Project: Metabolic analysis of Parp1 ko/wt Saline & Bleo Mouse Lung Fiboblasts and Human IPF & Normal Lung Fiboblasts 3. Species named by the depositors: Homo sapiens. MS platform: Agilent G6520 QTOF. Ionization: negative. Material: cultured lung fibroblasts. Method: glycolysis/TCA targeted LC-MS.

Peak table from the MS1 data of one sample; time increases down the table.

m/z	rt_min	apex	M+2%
212.931	23.67	6.6e2	-
395.872	23.67	5.6e2	-
426.020	23.68	5.3e2	-
254.955	23.68	4.8e2	-
184.985	23.70	7.4e2	-
1010.020	23.73	5.0e2	-
807.994	23.75	1.1e3	-
331.916	23.75	9.9e2	-
311.913	23.75	8.6e2	-
372.968	23.75	6.9e2	-
442.012	23.75	5.7e2	-
313.907	23.77	1.1e3	-
257.817	23.77	5.1e2	-
380.904	23.78	8.5e2	-
284.265	23.78	6.6e2	-
192.955	23.78	6.4e2	-
441.868	23.78	5.1e2	-
989.002	23.78	5.0e2	-
176.045	23.82	9.7e2	-
354.956	23.83	1.0e3	-
310.903	23.83	7.5e2	-
397.863	23.83	6.6e2	-
248.041	23.83	5.9e2	-
121.030	23.85	7.0e2	-
230.915	23.85	5.2e2	-
198.998	23.87	1.0e3	-
196.903	23.87	5.1e2	-
352.856	23.87	5.0e2	-
259.922	23.88	1.1e3	-
543.955	23.88	4.8e2	-
260.918	23.90	9.7e2	-
194.938	23.90	6.7e2	-
116.970	23.90	5.9e2	-
882.018	23.92	5.6e2	-
324.943	23.93	7.9e2	-
338.986	23.95	8.7e2	-
623.920	23.95	6.5e2	-
171.102	23.95	6.0e2	-
311.454	23.96	6.8e2	-
475.838	23.96	5.7e2	-
414.875	24.00	5.6e2	-
194.906	24.01	1.1e3	-
156.944	24.01	1.1e3	-
728.990	24.01	4.9e2	-
256.236	24.03	1.0e3	-
439.871	24.03	6.1e2	-
134.894	24.05	5.2e2	-
379.909	24.08	6.1e2	-
426.013	24.08	4.8e2	-
581.952	24.11	6.1e2	-
398.856	24.11	5.0e2	-
248.971	24.13	7.6e2	-
324.948	24.13	6.9e2	-
274.879	24.13	5.7e2	-
254.957	24.15	6.4e2	-
198.953	24.15	6.2e2	-
534.808	24.16	6.1e2	-
121.031	24.16	5.8e2	-
196.903	24.16	5.2e2	-
310.900	24.18	9.5e2	-
765.599	24.18	8.5e2	-
186.973	24.18	8.4e2	-
380.905	24.18	7.8e2	-
439.874	24.18	6.1e2	-
194.904	24.20	1.2e3	-
338.991	24.20	6.7e2	-
982.411	24.20	6.3e2	-
299.001	24.20	5.5e2	-
693.971	24.20	5.2e2	-
171.139	24.21	6.5e2	-
909.055	24.21	6.3e2	-
287.911	24.23	8.8e2	-
318.512	24.23	5.7e2	-
191.019	24.25	1.2e3	-
152.937	24.26	7.0e2	-
398.864	24.26	5.2e2	-
518.846	24.28	5.8e2	-
116.966	24.30	7.8e2	-
157.122	24.31	1.2e3	-
259.918	24.31	1.0e3	-
284.264	24.31	5.6e2	-
354.955	24.33	1.2e3	-
440.869	24.33	1.2e3	-
765.097	24.33	1.1e3	-
959.972	24.36	9.6e2	-
208.071	24.36	7.3e2	-
173.077	24.36	6.1e2	-
214.912	24.36	6.0e2	-
115.074	24.40	6.7e2	-
96.968	24.41	8.2e2	-
274.879	24.41	5.1e2	-
119.135	24.43	1.1e3	-
249.035	24.43	1.0e3	-
193.053	24.43	7.2e2	-
338.991	24.43	6.7e2	-
487.290	24.43	6.4e2	-
305.019	24.43	5.6e2	-
260.917	24.45	8.9e2	-
261.059	24.45	8.7e2	-
1034.988	24.46	6.4e2	-
211.930	24.48	5.5e2	-
364.889	24.48	5.2e2	-
313.908	24.50	9.1e2	-
276.932	24.51	1.2e3	-
299.005	24.51	5.5e2	-
137.935	24.51	5.3e2	-
989.015	24.51	5.0e2	-
1177.238	24.53	5.5e2	-
272.882	24.55	1.1e3	-
194.904	24.55	9.8e2	-
261.056	24.55	9.0e2	-
310.900	24.55	6.4e2	-
177.039	24.55	5.7e2	-
709.941	24.55	5.1e2	-
230.913	24.55	5.1e2	-
397.863	24.56	7.9e2	-
432.934	24.56	7.7e2	-
292.888	24.59	1.1e3	-
256.236	24.59	8.6e2	-
284.267	24.59	6.2e2	-
372.967	24.59	6.1e2	-
856.977	24.61	7.4e2	-
176.982	24.63	6.3e2	-
984.002	24.64	1.2e3	-
186.974	24.64	7.2e2	-
518.843	24.64	5.7e2	-
209.934	24.66	1.2e3	-
171.100	24.66	6.8e2	-
171.135	24.66	6.1e2	-
329.921	24.68	8.0e2	-
364.891	24.68	7.0e2	-
209.064	24.68	5.2e2	-
518.852	24.68	5.0e2	-
285.099	24.69	1.1e3	-
744.579	24.69	8.5e2	-
152.935	24.69	6.2e2	-
882.021	24.69	5.3e2	-
441.870	24.69	4.9e2	-
261.059	24.71	1.0e3	-
115.075	24.73	7.2e2	-
143.106	24.73	6.6e2	-
432.928	24.73	5.4e2	-
214.914	24.74	6.8e2	-
184.983	24.74	5.1e2	-
440.872	24.76	9.9e2	-
230.917	24.76	7.1e2	-
487.283	24.76	5.5e2	-
116.966	24.78	8.6e2	-
474.840	24.79	1.1e3	-
337.897	24.81	1.3e3	-
380.907	24.81	7.5e2	-
534.805	24.81	5.7e2	-
193.052	24.83	8.4e2	-
208.067	24.83	7.8e2	-
882.021	24.83	5.9e2	-
249.038	24.84	1.1e3	-
364.886	24.86	7.4e2	-
121.031	24.86	5.6e2	-
807.990	24.88	1.3e3	-
196.902	24.88	5.2e2	-
260.919	24.89	1.1e3	-
313.908	24.91	9.9e2	-
284.267	24.91	6.7e2	-
230.915	24.93	5.4e2	-
134.893	24.94	5.0e2	-
338.895	24.96	1.0e3	-
364.891	24.96	5.5e2	-
299.003	24.96	5.5e2	-
324.945	24.98	8.1e2	-
397.864	24.98	5.6e2	-
728.997	24.99	4.9e2	-
137.939	24.99	4.8e2	-
338.986	25.01	7.0e2	-
487.282	25.01	4.9e2	-
194.907	25.04	1.3e3	-
257.819	25.04	4.9e2	-
958.332	25.06	4.9e2	-
115.074	25.08	5.4e2	-
121.030	25.09	7.3e2	-
285.047	25.09	6.0e2	-
177.038	25.11	6.6e2	-
171.134	25.11	5.0e2	-
191.017	25.14	9.3e2	-
176.980	25.14	6.7e2	-
474.836	25.14	6.5e2	-
209.063	25.14	5.1e2	-
198.951	25.14	5.0e2	-
176.044	25.16	1.1e3	-
313.906	25.16	1.0e3	-
329.923	25.16	6.8e2	-
380.905	25.16	6.0e2	-
521.983	25.17	6.4e2	-
364.888	25.17	5.6e2	-
441.872	25.17	5.0e2	-
440.869	25.21	1.0e3	-
324.945	25.21	7.9e2	-
744.077	25.21	6.2e2	-
129.092	25.21	5.3e2	-
261.054	25.24	1.0e3	-
96.970	25.24	1.0e3	-
